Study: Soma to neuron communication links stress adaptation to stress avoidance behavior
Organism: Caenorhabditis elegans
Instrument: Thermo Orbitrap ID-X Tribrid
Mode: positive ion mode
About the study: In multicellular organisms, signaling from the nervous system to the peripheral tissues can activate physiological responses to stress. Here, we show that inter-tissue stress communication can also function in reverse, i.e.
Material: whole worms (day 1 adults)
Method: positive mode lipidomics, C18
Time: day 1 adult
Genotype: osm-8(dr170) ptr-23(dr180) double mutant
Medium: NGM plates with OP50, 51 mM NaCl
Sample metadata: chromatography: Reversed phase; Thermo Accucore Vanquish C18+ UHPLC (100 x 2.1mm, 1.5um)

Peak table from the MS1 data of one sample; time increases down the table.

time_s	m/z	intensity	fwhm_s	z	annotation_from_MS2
56	384.772	1.0e7	9	2
56	768.536	6.0e6	9	1
56	300.199	4.0e6	8	2
56	330.227	3.0e6	6	-	C17H32NO5+
57	587.311	4.7e6	8	1
59	619.283	2.3e6	8	1
65	430.243	2.9e7	9	1
65	393.286	6.1e6	9	1
65	463.364	2.3e6	11	1
65	376.259	2.2e6	9	1
65	421.317	2.1e6	9	1
66	415.226	2.2e6	15	-
68	462.276	2.6e6	18	1
69	516.332	4.1e6	15	1
69	448.253	2.0e6	12	1
71	415.211	3.4e8	14	1
71	432.238	1.9e8	14	1
71	851.397	1.2e7	14	1
71	458.254	1.0e7	12	1	C26H36NO6+
71	260.121	5.3e6	9	1	C14H18N3S+
71	397.201	4.2e6	14	1	C24H29O5+
71	488.300	3.4e6	15	1
71	298.201	2.4e6	6	1	C16H28NO4+
72	460.269	5.8e7	18	1	C26H38NO6+
72	846.442	5.8e7	12	1
72	502.316	1.7e7	15	1	C29H44NO6+
72	437.193	1.3e7	18	1
72	281.138	1.0e7	14	1	C15H21O5+
72	295.117	5.0e6	14	1	C15H19O6+
72	270.315	3.4e6	11	-
72	415.197	2.4e6	9	1
72	415.193	2.1e6	14	1
72	413.217	1.8e6	12	1
74	473.264	8.5e6	21	-
75	314.305	2.0e6	5	-	C19H40NO2+
80	387.193	5.2e6	9	1
89	526.361	3.2e6	12	2
91	441.788	3.4e6	14	2
91	556.275	3.0e6	9	1	C27H42NO11+
100	512.285	2.5e6	11	1
101	484.254	1.5e7	9	1
109	882.568	3.4e6	15	1
110	542.324	1.3e7	12	1	LPC 20:5, C28H48NO7P [M+H]+
110	500.277	3.3e6	9	1	LPE 20:5, C25H42NO7P [M+H]+
116	713.422	5.9e6	9	1
118	518.324	3.2e6	12	1	LPC 18:3, C26H48NO7P [M+H]+
130	270.243	2.2e6	12	1
132	279.159	1.8e7	12	1
132	301.141	1.1e7	12	1
132	494.324	2.3e6	11	1
132	288.290	1.9e6	11	1
135	544.340	3.8e6	23	1	LPC 20:4, C28H50NO7P [M+H]+
144	482.324	4.6e6	11	1
148	478.293	5.3e6	8	1
150	520.340	9.6e6	11	1	LPC 18:2, C26H50NO7P [M+H]+
159	412.342	1.9e6	9	1	CAR 17:1, C24H45NO4 [M+H]+
164	284.258	7.6e6	12	1	NAE 15:1, C17H33NO2 [M+H]+
165	583.377	2.1e6	15	2
168	466.293	5.5e6	8	1	LPE 17:1, C22H44NO7P [M+H]+
170	504.308	1.6e6	8	1	LPE 20:3, C25H46NO7P [M+H]+
171	508.340	2.0e7	11	1
171	546.355	3.8e6	11	1	LPC 20:3, C28H52NO7P [M+H]+
180	466.293	3.9e6	8	1	LPE 17:1, C22H44NO7P [M+H]+
180	574.319	2.1e6	17	1
180	602.351	1.7e6	18	1
185	426.358	2.7e6	8	1	C25H48NO4+
188	583.377	2.9e6	8	2
188	496.340	2.8e6	9	1	LPC 16:0, C24H50NO7P [M+H]+
191	298.274	2.2e6	11	1
194	480.308	3.0e7	8	1	LPE 18:1, C23H46NO7P [M+H]+
194	339.289	1.7e6	8	1	C21H39O3+
196	498.804	3.1e6	8	2
196	996.600	2.6e6	8	1
197	529.399	7.6e7	9	1
197	522.355	3.0e7	9	1
197	551.381	4.1e6	9	1
197	454.293	3.0e6	8	1
197	544.337	1.7e6	8	1	LPC 18:1, C26H52NO7P [M+Na]+
199	528.393	5.4e6	9	-
205	620.392	4.8e6	12	1
206	480.308	1.1e7	6	1	LPE 18:1, C23H46NO7P [M+H]+
206	487.352	4.4e6	6	1
208	508.303	4.6e6	8	1	C24H46NO8P [M+H]+
209	399.310	3.3e6	11	1
209	850.543	2.8e6	9	1
209	357.300	1.8e6	8	1	MG 18:1, C21H40O4 [M+H]+
209	417.321	1.7e6	8	1	C23H45O6+
209	439.303	1.6e6	11	1	C23H44NaO6+
211	510.355	5.1e6	8	1
212	531.274	3.5e6	9	1
212	548.301	2.4e6	9	1
212	576.332	2.4e6	9	1
212	672.423	2.2e6	17	1	C35H63NO9P+
215	648.424	2.1e6	12	1
215	662.403	2.0e6	11	1
217	646.408	2.4e6	14	1
218	468.308	5.6e6	6	1	LPE 17:0, C22H46NO7P [M+H]+
220	440.373	3.2e6	6	1	C26H50NO4+
220	809.539	2.0e6	14	2
224	654.332	8.9e7	6	1
224	637.305	1.6e7	8	1
224	682.363	9.1e6	9	1
224	680.347	6.9e6	8	1
224	724.410	6.2e6	8	1
224	1290.630	5.7e6	6	1
224	686.439	4.1e6	11	1
224	476.358	3.4e6	6	1	C25H50NO7+
224	738.426	3.2e6	9	1
224	441.321	3.0e6	6	1
224	662.439	3.0e6	11	1
224	972.481	2.9e6	6	2
224	659.287	2.4e6	8	1
224	695.358	1.9e6	11	1
224	459.332	1.8e6	6	1
226	494.324	4.9e6	6	1
227	536.371	2.0e7	6	1	LPC 19:1, C27H54NO7P [M+H]+
227	724.966	3.5e6	14	2
227	303.232	2.4e6	6	1	C20H31O2+
229	430.389	2.8e6	6	1
231	640.393	3.5e6	8	2
231	634.408	3.1e6	11	1
231	1279.778	1.7e6	8	1
235	494.324	4.6e6	6	1
240	524.371	3.1e6	8	1	LPC 18:0, C26H54NO7P [M+H]+
243	326.342	5.7e6	6	1	C21H44NO+
244	870.549	1.7e6	52	1
246	518.368	9.6e6	6	1	C27H52NO8+
246	546.400	2.8e6	6	1
246	852.538	1.7e6	30	1
246	523.324	1.6e6	6	1
247	482.324	7.1e6	6	1
249	700.455	1.7e6	8	1
252	858.527	2.0e6	9	1
255	866.555	2.4e6	15	2
256	781.982	2.6e6	6	2
270	466.329	5.9e6	6	1	C23H48NO6P [M+H]+
270	836.543	2.2e6	29	1
275	468.345	4.9e6	6	1
276	382.368	2.8e6	6	1	NAE 22:1, C24H47NO2 [M+H]+
290	923.571	1.7e6	8	2
293	413.266	3.2e6	15	1
293	832.570	1.7e6	14	1
308	814.559	2.5e6	20	1
309	824.544	1.8e6	9	1	C45H79NO10P+
328	391.284	1.2e7	56	1
328	436.342	3.9e6	56	1	C26H46NO4+
329	357.300	2.1e6	8	1	C21H41O4+
331	838.559	3.4e6	9	1
331	820.548	2.0e6	12	1
335	802.559	3.4e6	17	1
337	416.373	1.8e6	8	1	C24H50NO4+
338	371.315	4.8e6	8	1	Di(2-ethylhexyl) adipate, C22H42O4 [M+H]+
344	774.507	2.1e6	12	1	C44H72NO8P [M+H]+
358	816.575	3.9e6	9	1
360	812.522	4.8e6	8	1
366	800.522	2.2e7	9	1	C46H74NO8P [M+H]+
370	798.564	1.6e6	12	1	C44H81NO9P+
372	750.506	1.8e6	12	1	C42H72NO8P [M+H]+
381	788.522	2.7e6	9	1
389	776.522	8.6e6	11	1	C44H74NO8P [M+H]+
393	848.519	6.3e6	14	1
393	884.591	3.2e6	14	1
395	814.538	2.0e6	9	1
396	826.538	2.1e8	9	1	C48H77NO8P+
399	1365.956	2.9e6	6	1
401	540.426	1.4e7	8	1	C31H58NO6+
407	801.552	3.9e6	8	-
415	814.538	7.5e6	8	1
415	752.522	2.8e6	17	1	PC 34:5, C42H74NO8P [M+H]+
421	784.491	1.7e6	8	1	C45H71NO8P+
424	802.538	9.2e7	9	1
424	824.519	4.5e6	11	1	C46H76NNaO8P+
424	860.591	2.4e6	9	1
424	702.506	1.9e6	9	1	PC 30:2, C38H72NO8P [M+H]+
425	440.410	2.0e7	8	1	C27H54NO3+
425	764.522	9.8e6	8	1	C43H75NO8P+
433	790.537	1.3e7	12	1	C45H77NO8P+
437	828.553	9.4e7	11	1	C48H78NO8P [M+H]+
437	850.535	5.0e6	11	1	C48H78NO8P [M+Na]+
437	886.606	2.6e6	9	1
442	397.404	5.6e6	8	1	C26H53O2+
442	379.393	1.7e6	8	1	C26H51O+
445	900.559	1.9e6	8	1	PI 38:6, C47H79O13P [M+NH4]+
446	752.522	2.0e7	9	1	C42H75NO8P+
451	760.491	1.7e6	8	1	C43H71NO8P+
453	740.522	5.2e6	23	1	C41H75NO8P+
453	800.520	2.0e6	14	1	C44H76NO8P [M+Na]+
457	816.553	5.9e6	11	1	C47H79NO8P+
459	778.537	3.5e7	14	1	C44H76NO8P [M+H]+
459	728.522	2.8e6	12	1	C40H75NO8P+
460	828.553	1.1e8	9	1	C48H78NO8P [M+H]+
460	850.535	4.5e6	11	1	C48H78NO8P [M+Na]+
460	886.606	2.7e6	11	1
468	786.507	2.0e6	8	1	C45H73NO8P+
468	670.468	1.9e6	8	1
468	698.499	1.8e6	8	1
475	728.522	4.0e6	9	1	C40H75NO8P+
475	792.554	3.9e6	9	1	C45H79NO8P+
478	862.606	3.0e6	14	1
480	826.535	5.3e6	15	1	C46H78NO8P [M+Na]+
481	804.553	1.5e8	12	1	C46H79NO8P+
481	816.553	1.6e6	12	1
483	830.569	1.0e7	9	1
484	716.522	6.2e6	12	1	C39H74NO8P [M+H]+
486	766.537	7.7e7	9	1
486	788.520	3.2e6	9	1
491	754.538	1.1e7	12	1
495	413.399	4.4e6	8	1	C26H53O3+
507	888.622	2.7e6	14	1
509	830.569	9.1e7	11	1
509	852.550	4.1e6	14	1
510	704.522	4.9e6	11	1	C38H74NO8P [M+H]+
513	780.553	2.5e7	35	1	C44H78NO8P [M+H]+
513	723.588	1.7e6	8	1
515	742.538	1.8e7	14	1	C41H76NO8P [M+H]+
515	762.506	3.2e6	8	1	PE 38:7, C43H72NO8P [M+H]+
516	568.457	7.0e6	8	1	C33H62NO6+
519	754.538	5.7e6	9	1
527	828.551	1.9e6	11	1	C46H80NO8P [M+Na]+
529	806.568	4.1e7	9	1	C46H81NO8P+
532	792.553	1.5e8	9	1	C45H79NO8P+
532	814.535	4.4e6	12	1	C45H78NO8P [M+Na]+
532	850.606	2.3e6	14	1
535	830.569	1.4e7	9	1
535	689.559	3.8e6	9	1
538	730.538	1.6e7	9	1	C40H77NO8P+
538	818.569	5.5e6	14	1	C47H80NO8P [M+H]+
538	692.522	2.3e6	9	1	C37H74NO8P [M+H]+
547	768.553	2.5e7	12	1
551	756.553	3.1e7	9	1	C42H78NO8P [M+H]+
551	778.536	2.1e6	11	1
553	718.538	8.0e6	9	1
554	902.575	3.2e6	8	1	PI 38:5, C47H81O13P [M+NH4]+
561	730.538	1.1e7	9	1	C40H77NO8P+
561	468.441	7.9e6	9	1
562	832.584	2.3e7	9	1	C48H82NO8P [M+H]+
564	794.569	5.5e6	18	1	C45H80NO8P [M+H]+
565	768.553	4.4e7	9	1
565	425.435	2.8e6	8	1	C28H57O2+
567	780.553	3.7e7	9	1	C44H78NO8P [M+H]+
567	750.507	1.9e6	9	1	PE 37:6, C42H72NO8P [M+H]+
571	806.569	2.4e8	11	1	C46H81NO8P+
573	756.553	1.2e7	11	1	C42H78NO8P [M+H]+
573	828.551	5.1e6	15	1	C46H80NO8P [M+Na]+
573	806.619	1.6e6	11	1
574	864.622	2.5e6	23	1
579	782.569	5.9e7	15	1
579	804.551	2.1e6	18	1	C44H80NO8P [M+Na]+
580	703.575	1.8e6	9	1
582	744.554	4.7e7	11	1
582	706.538	4.7e6	9	1	C38H76NO8P [M+H]+
582	759.587	2.7e6	8	1
583	794.569	3.8e7	9	1	C45H80NO8P [M+H]+
583	766.536	1.6e6	12	1	C41H78NO8P [M+Na]+
589	718.538	8.6e6	9	1
589	820.585	1.9e6	12	1	C47H82NO8P [M+H]+
594	832.585	2.9e7	14	1	C48H82NO8P [M+H]+
594	792.554	2.0e6	9	1
594	854.566	1.6e6	14	1	C48H82NO8P [M+Na]+
603	756.553	7.3e6	14	1	PC 34:3, C42H78NO8P [M+H]+
605	744.554	4.8e7	9	1	C41H78NO8P [M+H]+
605	738.507	1.2e7	9	1	PE 36:5, C41H72NO8P [M+H]+
605	1488.100	1.6e6	8	1	C82H157N2O16P2+
608	782.569	5.2e7	11	1
608	804.551	1.8e6	12	-
608	840.622	1.7e6	11	1
609	764.522	1.9e7	11	1	PE 38:6, C43H74NO8P [M+H]+
614	794.569	5.6e7	11	1	C45H80NO8P [M+H]+
614	816.551	2.0e6	12	1
617	770.569	2.8e7	12	1	C43H80NO8P [M+H]+
617	678.509	2.6e6	12	1	C43H68NO5+
620	733.557	1.9e6	11	1
621	702.507	2.6e6	8	1	PE 33:2, C38H72NO8P [M+H]+
626	808.585	8.1e7	11	1
626	830.567	3.9e6	12	1
626	866.638	2.9e6	11	1
629	676.491	1.9e6	8	1	C36H71NO8P+
634	441.430	1.6e6	9	1	C28H57O3+
635	732.553	3.2e7	12	1
635	792.551	4.2e6	12	1
635	828.622	2.4e6	14	1
637	770.569	1.3e8	11	1	C43H80NO8P [M+H]+
637	794.569	1.3e7	11	1	C45H80NO8P [M+H]+
638	738.647	2.3e7	11	1
644	714.507	3.5e6	8	1	PE 34:3, C39H72NO8P [M+H]+
644	702.507	2.4e6	9	1	PE 33:2, C38H72NO8P [M+H]+
647	740.523	4.7e6	9	1	C41H75NO8P+
649	758.569	5.2e7	11	1	C42H81NO8P+
649	780.551	2.4e6	11	1	C42H80NO8P [M+Na]+
649	816.622	1.9e6	11	1
652	834.600	1.3e7	9	1	C48H84NO8P [M+H]+
653	752.522	1.6e7	9	1	PE 37:5, C42H74NO8P [M+H]+
656	782.569	7.7e6	9	1
659	808.585	5.7e7	11	1
659	830.566	2.8e6	9	1
659	866.638	2.1e6	9	1
661	586.438	1.7e6	9	1
665	820.584	1.2e8	11	1	C47H82NO8P [M+H]+
665	842.566	4.2e6	12	1	C47H82NO8P [M+Na]+
665	878.638	2.9e6	12	1
667	766.538	2.7e6	9	1	PE 38:5, C43H76NO8P [M+H]+
673	818.567	1.7e6	11	1
675	796.585	3.8e7	11	1	C45H83NO8P+
676	758.569	3.1e7	11	1	C42H81NO8P+
678	752.522	7.9e6	9	1	PE 37:5, C42H74NO8P [M+H]+
678	720.554	3.8e6	9	1	C39H79NO8P+
678	728.523	2.3e6	11	1
679	690.507	3.5e6	18	1
682	784.585	1.3e8	12	1
684	746.569	3.7e7	11	1
684	806.567	4.2e6	15	1
685	842.638	2.3e6	17	1
688	834.600	2.0e6	11	1	C48H84NO8P [M+H]+
690	822.600	2.7e6	24	1	C47H85NO8P+
691	716.523	3.2e6	9	1	PE 34:2, C39H74NO8P [M+H]+
694	758.569	9.5e7	11	1	C42H81NO8P+
694	780.551	4.0e6	11	1	C42H80NO8P [M+Na]+
694	816.622	2.7e6	11	1
694	728.523	2.3e6	9	1
699	740.523	2.5e6	9	1	C41H75NO8P+
703	766.538	3.2e6	9	1	PE 38:5, C43H76NO8P [M+H]+
705	796.584	2.4e7	9	1	C45H83NO8P+
707	778.538	2.6e6	9	1	C44H77NO8P+
708	834.600	5.9e6	9	1	C48H85NO8P+
708	613.540	5.3e6	9	1	C37H73O6+
711	753.613	1.5e8	9	1
711	808.584	2.0e7	9	1
711	775.595	4.0e6	12	1
713	752.607	9.6e6	11	-
714	754.538	2.3e6	9	1
714	811.666	2.2e6	14	1
720	716.522	5.7e6	9	1	PE 34:2, C39H74NO8P [M+H]+
720	832.582	2.2e6	12	1	C46H84NO8P [M+Na]+
722	810.600	5.5e7	12	1	C46H85NO8P+
722	868.653	1.9e6	14	1
725	822.600	2.5e7	11	1	C47H85NO8P+
725	742.538	1.2e7	11	1	PE 36:3, C41H76NO8P [M+H]+
728	704.522	2.8e6	9	1	PE 33:1, C38H74NO8P [M+H]+
729	734.569	7.1e6	9	1
732	796.585	3.0e6	9	1	C45H83NO8P+
737	746.569	1.4e7	11	1	C41H80NO8P [M+H]+
738	716.522	4.9e6	9	1	PE 34:2, C39H74NO8P [M+H]+
743	772.584	1.8e8	12	1	C43H82NO8P [M+H]+
744	794.567	5.1e6	17	1
746	830.638	3.5e6	20	1
746	630.567	2.8e6	8	1	C37H76NO6+
749	836.616	2.3e6	11	1
751	754.538	3.4e6	9	1	C42H77NO8P+
755	766.538	2.0e7	9	1	PE 38:5, C43H76NO8P [M+H]+
755	734.570	1.6e6	11	1
761	742.538	2.0e6	9	1	PE 36:3, C41H76NO8P [M+H]+
763	822.601	2.9e7	9	1	C47H85NO8P+
763	844.582	1.7e6	9	1	C47H84NO8P [M+Na]+
766	768.554	3.0e6	9	1
769	836.616	1.7e6	11	1
770	758.570	1.8e6	9	1	C42H80NO8P [M+H]+
772	810.601	5.4e6	11	1	C46H84NO8P [M+H]+
773	730.538	7.7e6	9	1	PE 35:2, C40H76NO8P [M+H]+
778	792.590	1.7e6	9	1
778	754.538	1.6e6	9	1	C42H77NO8P+
781	734.569	1.7e6	8	1
783	704.522	5.6e6	11	1	PE 33:1, C38H74NO8P [M+H]+
783	820.582	2.4e6	9	1	C45H84NNaO8P+
783	856.653	2.2e6	9	1
784	798.600	4.9e7	11	1	C45H85NO8P+
787	760.585	3.2e7	14	1	C42H82NO8P [M+H]+
787	730.538	9.2e6	11	1	PE 35:2, C40H76NO8P [M+H]+
790	786.600	1.3e8	12	1	C44H85NO8P+
793	808.582	4.2e6	17	1
793	844.653	3.1e6	17	1
799	742.538	2.6e6	9	1	PE 36:3, C41H76NO8P [M+H]+
808	794.606	2.4e6	9	1	PC O-38:5, C46H84NO7P [M+H]+
808	780.554	2.0e6	9	1	C44H79NO8P+
812	810.601	4.7e6	11	1	C46H84NO8P [M+H]+
815	756.554	2.6e6	9	1	PE 37:3, C42H78NO8P [M+H]+
818	760.585	6.3e6	9	1	C42H82NO8P [M+H]+
818	768.554	3.1e6	9	1
818	848.616	1.7e6	8	1	C49H86NO8P [M+H]+
819	812.616	1.5e7	11	1	C46H87NO8P+
822	644.525	1.6e6	9	1	C40H66O5 [M+NH4]+
825	824.616	3.0e7	11	1	C47H86NO8P [M+H]+
827	882.669	1.6e6	9	1
828	750.543	1.2e7	9	1
830	756.554	3.2e6	9	1	C42H79NO8P+
834	718.538	9.4e6	14	1	PE 34:1, C39H76NO8P [M+H]+
834	748.585	5.6e6	9	1	C41H82NO8P [M+H]+
836	744.554	2.2e7	9	1
837	832.654	1.6e6	11	1
839	774.600	3.1e7	11	1
845	786.600	6.4e7	11	1	C44H85NO8P+
845	808.582	3.2e6	9	1
845	844.653	2.9e6	8	1
850	1449.047	2.4e6	8	1
851	726.543	2.0e6	8	1	C41H77NO7P+
853	680.441	1.9e6	9	1
853	720.511	1.7e6	8	-
854	680.480	2.7e8	8	1
854	663.454	2.5e8	9	1
854	1342.926	9.7e7	8	1
854	750.558	6.5e7	11	1
